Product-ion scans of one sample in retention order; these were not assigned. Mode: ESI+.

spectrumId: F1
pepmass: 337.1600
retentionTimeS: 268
ions:
  287.202: 999
  209.001: 878
  304.231: 878
  337.159: 605
  133.104: 516
  269.186: 493
  214.997: 482
  254.919: 480
  241.192: 474
  200.892: 458
  251.164: 449
  290.987: 435
  298.159: 417
  202.922: 412
  209.865: 373
  211.087: 365
  299.143: 365
  286.218: 357
  320.903: 357
  173.997: 350
  199.054: 350
  217.856: 342

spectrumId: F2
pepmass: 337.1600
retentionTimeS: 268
ions:
  304.216: 999
  299.085: 955
  131.000: 754
  287.199: 724
  257.132: 592
  297.126: 449
  280.985: 440
  255.837: 432
  286.224: 423
  217.864: 408
  254.871: 390
  226.871: 347
  231.908: 347
  242.061: 347
  257.874: 347
  287.211: 328
  226.955: 322
  199.152: 313
  245.852: 313
  253.151: 313
  265.899: 313
  298.987: 313

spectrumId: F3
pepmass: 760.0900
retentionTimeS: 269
ions:
  165.807: 999
  722.430: 993
  73.029: 940
  147.863: 920
  634.346: 690
  80.872: 493
  525.314: 473
  281.053: 460
  656.727: 460
  433.760: 453
  133.085: 440
  404.840: 440
  560.865: 440
  90.060: 434
  264.875: 427
  751.920: 427
  404.389: 394
  220.074: 375
  175.108: 368
  62.071: 368
  258.284: 368
  87.060: 361

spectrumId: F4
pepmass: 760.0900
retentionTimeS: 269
ions:
  89.060: 999
  593.790: 686
  633.978: 517
  406.857: 476
  133.081: 449
  562.604: 421
  569.863: 367
  439.198: 360
  177.113: 339
  281.051: 322
  674.932: 320
  547.993: 306
  637.778: 299
  536.695: 272
  472.766: 265
  739.064: 265
  135.088: 245
  287.155: 245
  666.566: 245
  560.267: 238
  105.033: 231
  309.089: 231

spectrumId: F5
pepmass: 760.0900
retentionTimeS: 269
ions:
  617.351: 999
  565.832: 402
  480.308: 343
  221.083: 250
  431.864: 211
  73.029: 202
  356.072: 191
  504.102: 191
  508.213: 187
  573.693: 183
  356.132: 156
  146.091: 152
  525.135: 152
  666.843: 148
  341.024: 144
  282.050: 133
  287.148: 129
  497.707: 129
  497.833: 125
  89.057: 121
  417.025: 121
  468.915: 121

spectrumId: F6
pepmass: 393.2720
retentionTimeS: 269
ions:
  254.877: 999
  311.934: 997
  286.875: 904
  197.038: 791
  71.081: 730
  350.052: 699
  295.923: 668
  249.838: 596
  354.212: 596
  292.091: 586
  281.888: 524
  73.031: 502
  227.879: 483
  225.924: 452
  292.955: 422
  276.888: 410
  309.930: 400
  205.841: 391
  261.879: 380
  268.889: 380
  311.751: 380
  266.002: 380

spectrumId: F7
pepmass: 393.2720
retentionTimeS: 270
ions:
  292.812: 999
  353.260: 945
  255.953: 735
  156.998: 653
  311.998: 628
  111.044: 600
  354.221: 463
  110.078: 457
  332.919: 442
  125.093: 435
  227.096: 414
  292.883: 361
  291.979: 357
  355.253: 349
  276.880: 340
  109.105: 335
  249.062: 335
  312.946: 335
  248.949: 293
  251.108: 285
  350.882: 285
  375.840: 278

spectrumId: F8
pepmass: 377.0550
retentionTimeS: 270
ions:
  305.065: 999
  309.100: 637
  115.054: 437
  275.092: 409
  334.923: 279
  249.894: 275
  297.963: 275
  202.934: 272
  139.105: 222
  297.215: 201
  147.895: 195
  306.198: 178
  184.868: 176
  227.973: 165
  293.895: 162
  84.027: 157
  306.060: 154
  265.062: 148
  363.181: 148
  198.015: 143
  330.840: 143
  369.130: 139

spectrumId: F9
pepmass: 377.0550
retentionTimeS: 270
ions:
  305.064: 999
  309.098: 353
  157.047: 228
  335.930: 149
  305.044: 138
  360.148: 121
  340.190: 115
  260.906: 114
  261.067: 105
  248.842: 101
  306.079: 84
  277.928: 81
  177.102: 78
  252.877: 74
  193.046: 70
  299.170: 70
  313.030: 64
  297.133: 63
  338.983: 63
  252.919: 61
  174.126: 60
  334.142: 60

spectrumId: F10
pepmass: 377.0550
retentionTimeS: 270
ions:
  305.064: 999
  309.096: 443
  157.047: 240
  336.934: 181
  310.109: 142
  157.056: 133
  260.897: 102
  306.061: 87
  173.033: 86
  224.126: 77
  297.245: 71
  337.105: 69
  358.976: 68
  340.209: 67
  305.120: 63
  252.829: 52
  193.048: 51
  270.018: 49
  279.195: 47
  235.080: 45
  245.933: 45
  310.098: 45

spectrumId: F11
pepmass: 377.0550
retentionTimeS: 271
ions:
  305.065: 999
  309.099: 511
  157.051: 202
  321.908: 70
  310.106: 66
  342.902: 65
  360.162: 61
  171.005: 60
  340.247: 53
  193.056: 49
  73.028: 49
  95.050: 49
  324.932: 48
  193.040: 47
  340.200: 45
  262.051: 45
  291.902: 42
  288.002: 41
  260.854: 37
  299.184: 37
  316.909: 35
  276.919: 33

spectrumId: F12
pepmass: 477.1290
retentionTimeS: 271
ions:
  477.133: 999
  397.162: 767
  353.832: 431
  356.020: 211
  304.013: 210
  333.138: 173
  305.063: 173
  398.172: 163
  196.980: 149
  405.112: 143
  333.966: 141
  397.253: 136
  347.875: 128
  459.234: 126
  436.304: 106
  282.124: 104
  415.177: 100
  473.859: 97
  309.771: 95
  438.196: 95
  333.823: 91
  355.955: 89

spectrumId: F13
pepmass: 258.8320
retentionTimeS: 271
ions:
  133.003: 999
  206.904: 330
  155.073: 308
  178.925: 249
  132.995: 230
  181.956: 228
  217.033: 224
  135.035: 182
  178.912: 167
  128.923: 160
  160.912: 160
  219.051: 152
  155.028: 144
  135.001: 140
  138.970: 140
  178.959: 140
  201.939: 125
  132.941: 118
  220.109: 114
  215.059: 103
  219.188: 103
  241.261: 103

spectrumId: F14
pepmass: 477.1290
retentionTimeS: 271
ions:
  397.157: 999
  361.965: 854
  305.065: 750
  102.010: 589
  226.240: 464
  397.255: 422
  438.183: 403
  415.173: 394
  395.873: 300
  395.109: 292
  399.943: 292
  212.934: 255
  394.121: 255
  338.776: 246
  376.935: 246
  322.028: 237
  379.163: 223
  438.203: 218
  342.890: 213
  226.152: 209
  381.863: 209
  413.048: 209

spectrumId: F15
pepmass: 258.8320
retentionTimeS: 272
ions:
  133.001: 999
  116.922: 340
  227.843: 314
  159.114: 271
  200.906: 235
  188.111: 195
  219.974: 181
  201.921: 174
  149.076: 167
  222.877: 155
  199.023: 149
  160.911: 147
  171.055: 139
  184.972: 122
  243.101: 122
  219.942: 116
  174.018: 113
  158.908: 107
  134.998: 102
  172.054: 102
  219.065: 99
  218.026: 93

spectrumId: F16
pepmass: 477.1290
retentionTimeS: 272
ions:
  397.163: 999
  415.174: 565
  367.052: 442
  477.130: 385
  438.195: 265
  416.272: 225
  349.823: 223
  414.809: 219
  438.173: 191
  306.961: 183
  397.255: 171
  348.191: 168
  412.132: 168
  390.952: 155
  410.820: 134
  349.840: 133
  330.860: 128
  395.874: 122
  133.089: 120
  405.128: 119
  386.821: 110
  255.921: 107

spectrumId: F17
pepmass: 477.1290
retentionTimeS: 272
ions:
  397.164: 999
  320.876: 467
  349.851: 396
  431.156: 355
  305.069: 335
  436.173: 246
  315.034: 235
  277.894: 208
  348.759: 208
  384.004: 208
  415.177: 200
  405.107: 198
  346.833: 195
  201.079: 188
  376.858: 188
  397.336: 188
  353.080: 184
  395.866: 184
  414.259: 174
  398.163: 174
  376.790: 167
  157.042: 164

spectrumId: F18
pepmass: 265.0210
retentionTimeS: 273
ions:
  204.951: 999
  160.965: 348
  222.961: 223
  209.027: 103
  227.051: 100
  161.923: 81
  182.897: 74
  223.007: 68
  133.924: 63
  223.053: 55
  133.908: 53
  205.953: 52
  214.000: 51
  248.096: 51
  205.907: 49
  239.079: 46
  192.982: 42
  247.995: 42
  183.058: 41
  180.873: 34
  173.844: 33
  196.957: 33

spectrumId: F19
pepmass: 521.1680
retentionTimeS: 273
ions:
  521.163: 999
  170.009: 114
  346.769: 108
  89.062: 76
  404.940: 67
  441.382: 65
  361.923: 61
  413.974: 58
  317.043: 57
  423.057: 54
  381.070: 49
  326.903: 47
  331.844: 47
  255.304: 45
  377.875: 45
  351.281: 44
  467.926: 43
  155.067: 41
  448.212: 41
  373.348: 40
  119.091: 39
  374.146: 39

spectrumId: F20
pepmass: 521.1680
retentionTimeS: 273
ions:
  379.897: 999
  487.776: 999
  321.399: 622
  322.926: 528
  421.922: 480
  304.850: 452
  439.336: 452
  333.859: 443
  375.388: 443
  376.294: 405
  391.327: 387
  461.093: 387
  339.417: 377
  326.795: 358
  375.819: 358
  414.069: 358
  483.198: 358
  423.327: 349
  136.993: 339
  320.813: 339
  450.526: 339
  419.895: 320

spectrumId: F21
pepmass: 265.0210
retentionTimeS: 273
ions:
  204.953: 999
  160.961: 552
  222.958: 279
  252.114: 135
  227.085: 120
  227.063: 110
  178.977: 101
  159.035: 100
  225.072: 87
  138.964: 84
  226.070: 79
  187.021: 71
  178.964: 62
  230.862: 58
  185.038: 57
  233.021: 56
  222.976: 46
  192.978: 45
  223.906: 44
  206.923: 43
  149.020: 41
  238.940: 40

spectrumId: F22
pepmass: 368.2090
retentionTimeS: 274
ions:
  327.077: 999
  176.133: 923
  252.753: 466
  162.202: 400
  356.065: 351
  287.789: 315

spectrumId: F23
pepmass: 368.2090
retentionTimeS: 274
ions:
  327.082: 999
  328.073: 663
  245.905: 343
  351.204: 239
  250.895: 182
  256.119: 179
  280.971: 173
  233.036: 159
  281.985: 159
  326.965: 159
  256.944: 147
  285.164: 144
  321.162: 133
  327.057: 120
  306.909: 112
  226.877: 110
  291.192: 107
  351.173: 107
  219.891: 104
  293.027: 101
  312.789: 92
  98.072: 89

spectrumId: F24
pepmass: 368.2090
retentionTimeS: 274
ions:
  327.075: 999
  208.981: 645
  224.868: 386
  204.984: 296
  226.872: 296
  228.884: 278
  299.141: 244
  254.937: 229
  309.935: 221
  273.029: 218
  327.090: 215
  83.086: 203
  283.151: 185
  206.973: 184
  266.996: 184
  271.333: 173
  288.960: 161
  326.192: 161
  328.988: 150
  217.862: 146
  225.893: 145
  280.969: 141

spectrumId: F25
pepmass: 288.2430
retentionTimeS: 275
ions:
  188.907: 999
  206.918: 647
  204.955: 311
  205.906: 217
  185.909: 167
  189.910: 163
  208.918: 154
  161.921: 151
  204.943: 104
  162.910: 103
  58.078: 101
  205.923: 90
  184.914: 82
  160.960: 81
  144.913: 81
  185.923: 68
  100.891: 68
  186.919: 64
  190.910: 61
  184.790: 58
  161.929: 57
  77.949: 54

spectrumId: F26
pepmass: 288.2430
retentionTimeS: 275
ions:
  206.917: 999
  188.906: 664
  204.952: 551
  188.916: 264
  205.915: 220
  249.046: 191
  190.907: 189
  208.918: 162
  144.917: 126
  106.087: 108
  222.967: 104
  246.115: 90
  229.909: 88
  160.970: 80
  207.921: 77
  123.049: 75
  206.889: 74
  161.919: 71
  133.922: 70
  204.923: 68
  189.908: 66
  232.909: 62

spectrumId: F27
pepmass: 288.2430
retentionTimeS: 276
ions:
  188.906: 999
  206.915: 712
  204.950: 337
  190.910: 242
  208.915: 200
  205.910: 171
  160.963: 165
  146.997: 156
  250.962: 129
  246.940: 118
  55.928: 101
  106.081: 82
  247.921: 73
  162.920: 72
  133.926: 70
  222.965: 65
  265.927: 65
  199.055: 63
  179.086: 61
  249.042: 59
  207.915: 52
  161.924: 50

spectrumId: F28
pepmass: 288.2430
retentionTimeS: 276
ions:
  188.907: 999
  206.916: 763
  204.953: 287
  185.920: 132
  106.085: 121
  208.928: 106
  205.908: 101
  229.907: 85
  133.928: 85
  161.920: 78
  208.915: 78
  180.923: 76
  163.129: 71
  250.954: 66
  187.916: 66
  113.065: 65
  189.905: 58
  179.930: 49
  190.908: 47
  144.920: 47
  191.923: 45
  178.970: 43

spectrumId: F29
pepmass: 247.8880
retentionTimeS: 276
ions:
  188.908: 999
  206.917: 983
  205.919: 300
  138.965: 299
  153.969: 299
  148.913: 290
  95.089: 267
  157.040: 264
  100.082: 236
  167.075: 217
  245.126: 214
  184.090: 208
  123.911: 201
  182.140: 183
  166.964: 178
  95.010: 170

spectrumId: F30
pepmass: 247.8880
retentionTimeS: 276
ions:
  188.905: 999
  206.915: 532
  229.065: 334
  144.919: 204
  144.909: 139
  190.939: 133
  162.017: 128
  125.981: 107
  209.058: 107
  118.953: 102
  99.047: 96
  115.955: 94
  163.954: 76
  164.031: 76
  175.918: 76
  168.946: 73
  193.118: 73
  189.050: 65
  207.915: 65
  167.058: 63
  186.965: 63
  178.004: 62

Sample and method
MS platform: Xevo TQ MS
Run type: blank
Title: L psaliote H35 pure compared on three substrates
